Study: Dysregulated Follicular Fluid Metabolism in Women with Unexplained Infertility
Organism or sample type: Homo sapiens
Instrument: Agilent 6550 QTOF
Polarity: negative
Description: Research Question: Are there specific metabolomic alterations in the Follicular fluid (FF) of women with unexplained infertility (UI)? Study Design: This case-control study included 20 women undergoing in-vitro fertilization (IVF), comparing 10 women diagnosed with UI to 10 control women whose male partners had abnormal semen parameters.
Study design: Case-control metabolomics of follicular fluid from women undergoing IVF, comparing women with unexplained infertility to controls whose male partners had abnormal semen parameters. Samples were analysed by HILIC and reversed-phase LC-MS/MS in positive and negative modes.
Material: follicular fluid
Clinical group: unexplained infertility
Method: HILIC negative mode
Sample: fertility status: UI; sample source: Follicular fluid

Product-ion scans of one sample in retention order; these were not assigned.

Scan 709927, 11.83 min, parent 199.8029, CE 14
101.0238 (3), 129.9860 (9), 141.0362 (3), 162.8378 (61), 163.8368 (13), 164.8353 (100), 166.8341 (17), 180.9455 (3), 182.8631 (3), 182.9860 (4), 199.8046 (10)

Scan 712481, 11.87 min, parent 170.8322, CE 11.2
101.0073 (11), 109.0275 (37), 116.9732 (35), 116.9895 (54), 120.9841 (13), 123.0029 (39), 127.1109 (100), 131.0589 (44), 134.8634 (84), 135.0189 (27), 136.8619 (70), 142.9863 (42), 154.8892 (15)

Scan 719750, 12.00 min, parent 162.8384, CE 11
114.9973 (20), 116.9958 (51), 120.0091 (44), 120.0387 (42), 121.0144 (49), 123.9993 (36), 134.9908 (61), 142.9697 (45), 142.9884 (45), 144.9625 (34), 145.0118 (42), 162.8404 (100)

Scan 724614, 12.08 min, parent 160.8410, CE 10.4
118.0301 (100), 118.0527 (6), 119.0070 (81), 129.0143 (15), 142.9904 (94), 145.8863 (30), 150.0924 (44)

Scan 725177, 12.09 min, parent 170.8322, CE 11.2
106.9901 (15), 115.0492 (19), 123.0064 (17), 130.0238 (27), 130.0499 (20), 130.0841 (13), 134.8459 (29), 134.8633 (38), 136.8422 (32), 136.8625 (100), 142.9904 (12), 151.0025 (7), 170.8285 (42)

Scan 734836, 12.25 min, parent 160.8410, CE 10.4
114.9932 (6), 115.0156 (13), 117.0339 (34), 117.9205 (28), 118.0221 (100), 118.0464 (4), 118.9966 (22), 120.9914 (4), 140.9680 (30), 141.9890 (12), 147.0075 (13), 160.8416 (87)

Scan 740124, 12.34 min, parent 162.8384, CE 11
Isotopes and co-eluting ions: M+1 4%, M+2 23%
107.9394 (24), 108.0118 (100), 113.9950 (63), 116.9829 (19), 120.0434 (80), 121.0642 (82), 125.8772 (58), 137.0249 (26), 138.0174 (51), 143.8963 (45), 144.9667 (33), 145.0086 (87)

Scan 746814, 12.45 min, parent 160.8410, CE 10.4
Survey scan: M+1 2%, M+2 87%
104.9934 (80), 118.0184 (24), 118.0275 (100), 119.0167 (77), 120.9854 (60), 134.9743 (38), 142.9874 (62), 147.0114 (68)

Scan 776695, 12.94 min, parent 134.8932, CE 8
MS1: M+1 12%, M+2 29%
100.9220 (9), 101.9157 (5), 106.9938 (18), 116.9882 (7), 134.8933 (100)

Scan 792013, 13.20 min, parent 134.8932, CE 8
101.9544 (1), 109.0056 (11), 134.8938 (100)

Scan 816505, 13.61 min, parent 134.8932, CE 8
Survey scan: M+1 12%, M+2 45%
100.0072 (1), 100.9247 (45), 108.0226 (6), 121.0490 (21), 134.8923 (100)

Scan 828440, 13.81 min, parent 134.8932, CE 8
100.9242 (4), 101.8947 (5), 134.8925 (100)

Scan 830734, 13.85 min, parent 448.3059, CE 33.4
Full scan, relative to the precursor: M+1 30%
105.0362 (6), 146.9829 (12), 194.9363 (6), 199.0359 (4), 202.0136 (4), 216.9905 (4), 230.1302 (4), 230.9917 (6), 238.0481 (4), 284.0196 (4), 289.9954 (4), 300.9780 (9), 301.9814 (4), 302.9933 (5), 306.9273 (3), 306.9822 (3), 307.9843 (3), 308.9575 (3), 314.9910 (9), 327.2560 (6), 330.2174 (6), 384.2951 (14), 385.2466 (4), 386.2720 (6), 386.3056 (13), 387.2662 (4), 387.3037 (7), 448.3054 (100)

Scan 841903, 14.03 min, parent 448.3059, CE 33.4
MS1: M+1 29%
132.9834 (4), 138.9968 (2), 166.1124 (5), 170.9893 (2), 178.9145 (2), 196.9976 (3), 198.0112 (3), 206.9847 (4), 241.9947 (4), 244.9683 (4), 254.0410 (4), 261.7482 (5), 263.0112 (4), 297.1544 (2), 303.1023 (2), 303.1266 (2), 305.0027 (4), 326.9854 (3), 347.1651 (2), 350.9836 (2), 355.1815 (4), 361.0822 (2), 382.2414 (2), 384.2222 (3), 384.2708 (6), 386.3058 (9), 387.2951 (3), 448.3019 (100)

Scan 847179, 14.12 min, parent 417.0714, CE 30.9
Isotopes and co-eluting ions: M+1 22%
106.0257 (7), 107.0186 (5), 107.0383 (28), 109.9894 (5), 116.9769 (4), 129.0101 (7), 142.9978 (5), 145.0173 (5), 145.1180 (4), 146.0251 (4), 209.0098 (9), 209.0506 (7), 210.0291 (4), 210.0511 (6), 230.8434 (6), 230.9527 (4), 240.9696 (6), 258.0148 (5), 258.0812 (6), 266.9767 (5), 272.0992 (4), 299.0313 (6), 300.0905 (10), 329.0500 (21), 329.0929 (100), 330.0536 (8), 330.0920 (22), 340.9608 (5)

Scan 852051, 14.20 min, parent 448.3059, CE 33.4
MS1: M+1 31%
119.0158 (4), 131.0319 (6), 138.0219 (3), 171.0667 (5), 225.0517 (2), 237.9922 (3), 238.9951 (5), 251.1949 (5), 258.9998 (4), 260.9829 (3), 270.3052 (2), 275.2164 (5), 299.9957 (4), 301.9757 (2), 313.1916 (2), 368.2916 (5), 381.0114 (3), 384.2368 (3), 386.2316 (7), 386.2762 (3), 386.3075 (9), 387.2384 (4), 402.3057 (5), 404.2356 (5), 404.3185 (5), 405.2513 (4), 431.3453 (3), 448.3047 (100)

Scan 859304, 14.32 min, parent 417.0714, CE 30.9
107.0345 (22), 108.0408 (6), 118.0183 (5), 130.9871 (6), 140.0330 (3), 146.0049 (6), 186.2309 (6), 201.0008 (4), 202.9909 (3), 208.0368 (5), 209.0529 (3), 210.0556 (3), 224.9704 (3), 238.0460 (3), 238.9938 (3), 245.0267 (3), 288.0832 (4), 300.0818 (10), 329.0900 (100), 330.0948 (33), 332.9814 (4)

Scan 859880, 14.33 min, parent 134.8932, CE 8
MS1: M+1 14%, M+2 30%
100.9273 (29), 101.9202 (12), 102.9341 (13), 116.9732 (12), 134.8927 (100)

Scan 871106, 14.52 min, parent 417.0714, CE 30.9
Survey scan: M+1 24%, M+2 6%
106.0299 (4), 107.0240 (8), 107.0373 (9), 128.9964 (4), 150.9999 (4), 193.0497 (4), 204.1079 (4), 209.0471 (6), 209.0726 (4), 210.8991 (3), 300.0486 (4), 300.0912 (8), 301.0932 (6), 316.9840 (4), 329.0910 (100), 330.0396 (5), 330.0944 (20), 331.0664 (4), 331.0997 (4), 332.0931 (6)

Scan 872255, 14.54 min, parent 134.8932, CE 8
100.9251 (12), 101.9306 (2), 134.8946 (100)

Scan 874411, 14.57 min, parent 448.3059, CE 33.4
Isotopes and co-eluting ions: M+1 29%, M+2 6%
140.9785 (6), 147.0073 (5), 181.1148 (4), 204.9904 (9), 217.9918 (4), 224.9763 (8), 240.9612 (4), 242.9765 (6), 265.0415 (5), 266.9839 (7), 284.9300 (3), 292.2057 (5), 300.9948 (7), 301.9489 (5), 301.9923 (6), 329.0040 (6), 329.0594 (4), 338.9424 (3), 361.0753 (6), 384.2579 (5), 385.2943 (7), 386.2615 (6), 386.3063 (20), 387.3102 (20), 388.3163 (3), 403.2601 (3), 404.3215 (6), 448.3044 (100)

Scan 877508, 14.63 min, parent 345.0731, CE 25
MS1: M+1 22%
119.0177 (31), 119.0345 (18), 128.9908 (29), 165.0457 (34), 176.9900 (17), 178.9914 (18), 179.0592 (38), 181.0371 (19), 183.0042 (23), 183.0230 (20), 184.0515 (26), 194.0584 (25), 196.0623 (19), 206.0987 (29), 207.0581 (25), 208.0575 (37), 209.0713 (21), 211.0499 (18), 212.0667 (100), 225.0450 (17), 232.9961 (17), 245.0706 (19), 252.9879 (19), 253.0376 (41), 254.0579 (17), 255.0205 (18), 269.0644 (23), 269.9912 (17)

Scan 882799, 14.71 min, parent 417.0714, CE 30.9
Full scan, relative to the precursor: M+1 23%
106.0306 (10), 107.0343 (19), 119.0151 (5), 162.8233 (7), 179.9421 (4), 206.9734 (3), 208.0596 (6), 209.0242 (6), 209.0426 (3), 214.9589 (4), 222.0202 (5), 222.0569 (7), 267.0057 (5), 300.0325 (4), 300.0894 (9), 303.0109 (5), 304.0728 (4), 312.0422 (3), 329.0903 (100), 330.0959 (44), 331.0970 (11), 399.0295 (5)

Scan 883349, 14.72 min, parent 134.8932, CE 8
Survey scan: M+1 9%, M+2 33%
100.9177 (12), 101.9139 (12), 134.8924 (100)

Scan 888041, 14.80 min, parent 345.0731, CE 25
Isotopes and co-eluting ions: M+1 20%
116.0336 (33), 117.0338 (42), 118.0150 (79), 118.0304 (93), 119.0049 (44), 154.9711 (43), 155.0490 (53), 156.0469 (58), 170.0800 (35), 180.0582 (36), 195.0553 (50), 196.0656 (64), 202.9807 (52), 208.0690 (46), 210.0499 (51), 211.0618 (62), 212.0742 (100), 214.0638 (41), 224.0013 (58), 229.0281 (35), 236.0475 (61), 239.0520 (39), 247.0808 (61), 252.0314 (37), 253.0368 (71), 253.0597 (40), 256.9747 (34), 264.9851 (35)

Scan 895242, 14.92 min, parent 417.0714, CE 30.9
101.0724 (3), 106.0299 (7), 107.0316 (19), 108.0226 (5), 128.0386 (5), 137.0942 (4), 142.0844 (4), 194.0618 (5), 199.0041 (5), 209.0751 (4), 210.0455 (4), 222.0565 (5), 223.0592 (4), 238.0513 (4), 269.9734 (3), 288.1250 (3), 292.9851 (3), 300.0403 (3), 300.0879 (4), 301.0971 (9), 329.0902 (100), 330.0471 (4), 330.0952 (29), 331.1972 (3), 396.9874 (3)

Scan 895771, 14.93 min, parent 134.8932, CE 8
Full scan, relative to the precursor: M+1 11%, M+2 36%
100.9269 (43), 106.0252 (17), 108.0209 (19), 108.0460 (29), 116.9896 (8), 134.8912 (100)

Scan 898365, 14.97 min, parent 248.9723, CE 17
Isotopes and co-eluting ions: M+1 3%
105.0219 (2), 108.9911 (1), 111.0367 (3), 119.0084 (1), 123.0376 (3), 132.9865 (3), 140.9782 (2), 145.0144 (2), 154.9775 (1), 159.0318 (2), 165.9906 (4), 168.9781 (3), 168.9922 (1), 172.9119 (2), 175.0472 (2), 178.9806 (4), 180.9610 (2), 182.9828 (5), 183.0022 (2), 189.0209 (4), 201.8310 (2), 204.9452 (2), 204.9844 (1), 206.0027 (3), 210.9551 (4), 228.9690 (2), 230.9862 (5), 248.9718 (100)

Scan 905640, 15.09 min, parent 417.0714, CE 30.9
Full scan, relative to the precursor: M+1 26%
106.0288 (6), 107.0337 (9), 109.0383 (3), 116.9933 (4), 119.9826 (3), 145.9999 (3), 146.0191 (5), 151.0282 (4), 209.0233 (4), 209.0445 (5), 223.0606 (3), 256.9751 (5), 285.9759 (4), 287.0791 (3), 300.0897 (10), 301.0886 (6), 329.0927 (100), 330.0910 (22), 331.0726 (6), 331.0991 (7)

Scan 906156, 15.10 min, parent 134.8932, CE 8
100.9254 (55), 106.0306 (19), 108.0448 (38), 108.0664 (2), 109.0310 (14), 109.0456 (8), 120.0473 (12), 134.8922 (100)

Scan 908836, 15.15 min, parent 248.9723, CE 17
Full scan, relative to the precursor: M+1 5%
104.0184 (3), 118.9701 (5), 119.0187 (2), 120.1592 (1), 121.0269 (1), 146.9776 (2), 149.0406 (1), 151.0410 (1), 154.9876 (2), 161.0085 (2), 162.9986 (2), 163.0383 (1), 178.9805 (2), 180.1140 (2), 180.8346 (2), 180.9705 (2), 184.9841 (2), 192.9572 (1), 198.9431 (2), 198.9809 (2), 200.9714 (3), 201.9943 (2), 210.9869 (3), 213.2724 (1), 221.9822 (3), 228.9407 (3), 228.9864 (3), 248.9724 (100)

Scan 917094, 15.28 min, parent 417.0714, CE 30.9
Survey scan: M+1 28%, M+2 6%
106.0282 (6), 107.0327 (13), 108.0234 (3), 108.0373 (5), 146.0211 (4), 147.0114 (3), 152.0826 (3), 152.9953 (4), 162.8417 (8), 194.9843 (4), 209.0482 (19), 219.0056 (3), 231.9720 (3), 232.9909 (4), 249.0493 (4), 261.0881 (3), 272.9565 (3), 276.9925 (3), 300.0557 (3), 300.0890 (16), 300.9952 (6), 301.0619 (4), 325.1305 (3), 329.0901 (100), 330.0291 (5), 330.0582 (8), 330.0978 (46), 375.3069 (4)

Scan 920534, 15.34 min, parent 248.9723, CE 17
105.9091 (3), 116.9955 (4), 118.9928 (1), 120.9762 (3), 121.0223 (5), 128.9982 (2), 140.9870 (3), 142.9735 (2), 142.9938 (1), 147.0029 (3), 158.9917 (5), 162.9950 (2), 163.1763 (1), 178.9849 (3), 182.9862 (4), 183.9498 (1), 210.9389 (2), 223.1846 (1), 228.9901 (1), 230.9703 (1), 248.9712 (100)

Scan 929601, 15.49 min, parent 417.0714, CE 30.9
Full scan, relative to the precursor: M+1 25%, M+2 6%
106.0304 (5), 106.9910 (5), 107.0369 (11), 118.0270 (6), 119.0161 (4), 128.9827 (4), 129.0261 (4), 194.0581 (5), 205.0449 (4), 207.0137 (3), 208.9794 (4), 209.0510 (5), 210.0582 (4), 222.0359 (3), 228.9877 (4), 271.0338 (4), 300.0546 (4), 300.0947 (3), 301.0879 (6), 317.0085 (4), 329.0913 (100), 330.0863 (18), 331.0946 (4), 375.2998 (4)

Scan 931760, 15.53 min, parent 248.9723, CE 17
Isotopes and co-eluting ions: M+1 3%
105.0362 (3), 115.0492 (2), 116.9920 (1), 120.9843 (4), 121.0028 (1), 126.9067 (4), 132.9713 (2), 132.9884 (3), 135.0067 (3), 139.0007 (3), 144.9879 (3), 146.0306 (2), 147.0029 (1), 151.0026 (5), 154.9924 (7), 166.9789 (2), 171.0076 (1), 178.9899 (6), 182.9853 (1), 202.9904 (2), 205.8250 (2), 207.0041 (6), 210.9874 (2), 219.0418 (1), 223.0854 (2), 228.9848 (3), 230.9846 (5), 248.9728 (100)

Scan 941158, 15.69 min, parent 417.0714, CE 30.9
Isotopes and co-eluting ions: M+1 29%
106.0178 (4), 107.0368 (14), 108.0226 (4), 112.9817 (4), 118.0298 (4), 147.0241 (4), 193.0544 (4), 205.0494 (4), 209.0128 (4), 209.0464 (8), 234.9936 (3), 239.0583 (4), 266.0457 (3), 269.0072 (3), 329.0928 (100), 330.0316 (5), 330.0946 (23), 331.0750 (5), 375.1173 (6)

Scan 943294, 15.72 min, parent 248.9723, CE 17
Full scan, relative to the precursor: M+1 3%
111.0043 (4), 116.9966 (4), 119.0093 (1), 125.0309 (1), 134.9728 (1), 148.9769 (1), 160.9894 (2), 162.9984 (1), 173.0032 (2), 175.9836 (4), 177.9894 (3), 180.9890 (2), 188.9971 (2), 194.9456 (1), 206.1227 (1), 209.0129 (6), 209.9855 (5), 210.9556 (5), 228.9848 (1), 230.9861 (2), 232.9961 (2), 248.9724 (100)

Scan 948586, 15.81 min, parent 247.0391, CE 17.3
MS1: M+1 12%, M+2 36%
110.0040 (53), 111.9923 (49), 116.9931 (83), 119.0033 (100), 122.0371 (60), 123.0454 (47), 129.0181 (67), 139.0510 (45), 140.9782 (54), 146.0083 (34), 146.9780 (53), 149.0415 (45), 150.9725 (59), 151.0505 (60), 156.9390 (44), 165.0813 (49), 166.9969 (45), 167.0254 (35), 175.0357 (79), 178.9897 (62), 187.0204 (31), 191.9905 (36), 198.9800 (40), 205.0243 (30), 218.9081 (51), 226.9936 (71), 228.9557 (52), 247.0378 (57)

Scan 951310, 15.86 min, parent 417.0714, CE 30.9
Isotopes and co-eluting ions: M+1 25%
100.9967 (3), 106.0306 (7), 107.0354 (9), 108.0129 (4), 144.8619 (3), 198.9535 (4), 209.0298 (6), 209.0493 (8), 234.9724 (4), 236.0035 (3), 250.1940 (5), 256.9808 (4), 294.9720 (3), 300.0912 (7), 302.9876 (4), 304.9845 (5), 329.0323 (13), 329.0921 (100), 330.0909 (27), 383.9897 (3)

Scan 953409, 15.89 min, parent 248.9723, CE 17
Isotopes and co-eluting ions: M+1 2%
114.0134 (4), 116.9929 (4), 117.9770 (1), 119.9101 (1), 120.9867 (5), 128.0350 (1), 132.9752 (2), 159.0352 (7), 165.0050 (2), 177.8689 (3), 182.9673 (9), 182.9948 (1), 190.0134 (5), 190.0312 (2), 198.8935 (4), 209.0021 (4), 211.0137 (9), 228.9690 (3), 228.9854 (2), 230.9809 (2), 231.0448 (3), 233.0064 (6), 238.0440 (1), 248.9721 (100)

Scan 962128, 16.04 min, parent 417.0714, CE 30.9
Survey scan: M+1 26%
106.0276 (12), 107.0304 (16), 146.0239 (4), 166.0623 (4), 167.0251 (5), 192.0396 (4), 208.0010 (4), 209.0180 (5), 209.0477 (15), 210.0458 (4), 300.0631 (4), 329.0915 (100), 330.0945 (27), 339.0008 (3)

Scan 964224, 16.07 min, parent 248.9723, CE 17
109.8774 (6), 120.9853 (8), 129.0219 (2), 130.9874 (7), 137.0213 (5), 144.9924 (9), 145.0184 (1), 149.0114 (8), 154.0087 (6), 162.9988 (5), 175.0426 (3), 178.0452 (3), 182.9852 (6), 187.0300 (3), 189.0182 (2), 201.9667 (3), 204.0385 (1), 204.9561 (2), 204.9844 (5), 207.0291 (7), 210.9650 (3), 210.9852 (7), 212.0131 (1), 228.9479 (2), 230.9897 (4), 248.9701 (100)

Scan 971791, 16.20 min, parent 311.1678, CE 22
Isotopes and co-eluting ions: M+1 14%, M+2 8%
119.0497 (3), 127.9444 (3), 132.9760 (3), 146.9883 (4), 147.0240 (3), 151.0025 (4), 166.9968 (3), 171.0056 (4), 182.9834 (7), 183.0123 (76), 183.9753 (4), 184.0130 (9), 185.0165 (4), 187.9258 (3), 199.0360 (3), 204.9645 (3), 206.9684 (4), 210.9825 (7), 222.9810 (6), 224.0444 (3), 225.0444 (3), 258.9094 (4), 262.9764 (6), 266.9620 (4), 266.9850 (7), 292.9976 (9), 299.9826 (3), 311.1680 (100)

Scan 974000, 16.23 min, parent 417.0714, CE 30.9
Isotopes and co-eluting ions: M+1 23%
106.0329 (4), 107.0345 (19), 108.0451 (4), 119.0195 (3), 120.9914 (3), 197.0759 (5), 209.0231 (7), 209.0505 (7), 215.0308 (3), 220.9837 (4), 228.9902 (4), 229.9874 (3), 237.0424 (4), 275.0083 (3), 300.0839 (8), 302.0790 (3), 329.0881 (100), 330.0945 (25), 381.9930 (3), 400.9320 (4)

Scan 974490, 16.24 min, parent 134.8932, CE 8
100.9253 (17), 100.9584 (2), 101.9233 (21), 108.0190 (1), 115.0044 (9), 115.0268 (1), 134.8918 (100)

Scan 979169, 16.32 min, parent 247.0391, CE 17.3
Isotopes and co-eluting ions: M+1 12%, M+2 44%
111.0106 (50), 116.9770 (39), 118.9798 (22), 123.9855 (41), 127.9730 (62), 130.9897 (46), 132.9867 (44), 134.0858 (23), 136.9813 (39), 153.9955 (65), 160.8195 (56), 162.9984 (25), 164.9563 (100), 165.0878 (29), 175.0149 (24), 175.0459 (38), 178.9937 (47), 179.0322 (22), 180.9610 (38), 180.9889 (35), 189.0160 (22), 194.9734 (34), 198.9747 (40), 204.0395 (37), 219.0201 (25), 219.0521 (47), 221.0102 (30), 228.9919 (87)

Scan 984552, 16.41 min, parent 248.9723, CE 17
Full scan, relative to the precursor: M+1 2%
100.0006 (1), 121.0106 (3), 142.9904 (4), 146.9651 (2), 149.0236 (2), 160.9870 (11), 164.1697 (1), 168.9822 (1), 174.8170 (3), 176.9967 (2), 179.0177 (5), 186.9686 (4), 188.9782 (3), 198.9331 (5), 199.8276 (2), 204.9695 (4), 207.0026 (2), 210.9815 (4), 210.9981 (7), 221.0824 (4), 228.9449 (1), 228.9848 (2), 229.9765 (1), 230.9751 (2), 232.9586 (3), 248.9715 (100)

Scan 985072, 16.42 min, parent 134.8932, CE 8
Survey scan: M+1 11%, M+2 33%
100.9160 (13), 117.9203 (5), 134.8947 (100)

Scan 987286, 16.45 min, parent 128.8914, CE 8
115.9184 (7), 128.8913 (100)

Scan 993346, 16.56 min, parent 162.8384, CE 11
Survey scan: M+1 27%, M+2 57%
118.9816 (40), 119.9100 (11), 120.9326 (65), 145.8898 (13), 147.9884 (35), 149.0576 (17), 162.8403 (100)

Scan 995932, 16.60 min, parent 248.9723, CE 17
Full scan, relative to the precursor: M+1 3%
116.9958 (2), 120.0320 (3), 120.9800 (1), 131.9533 (2), 140.9781 (2), 143.9581 (3), 143.9749 (1), 163.0004 (3), 165.0185 (5), 168.9359 (2), 169.0325 (2), 188.9957 (2), 193.1120 (2), 198.9477 (2), 204.9448 (1), 210.9865 (3), 211.0206 (4), 219.8310 (4), 228.9449 (2), 228.9688 (4), 228.9905 (4), 230.9931 (9), 248.9730 (100)
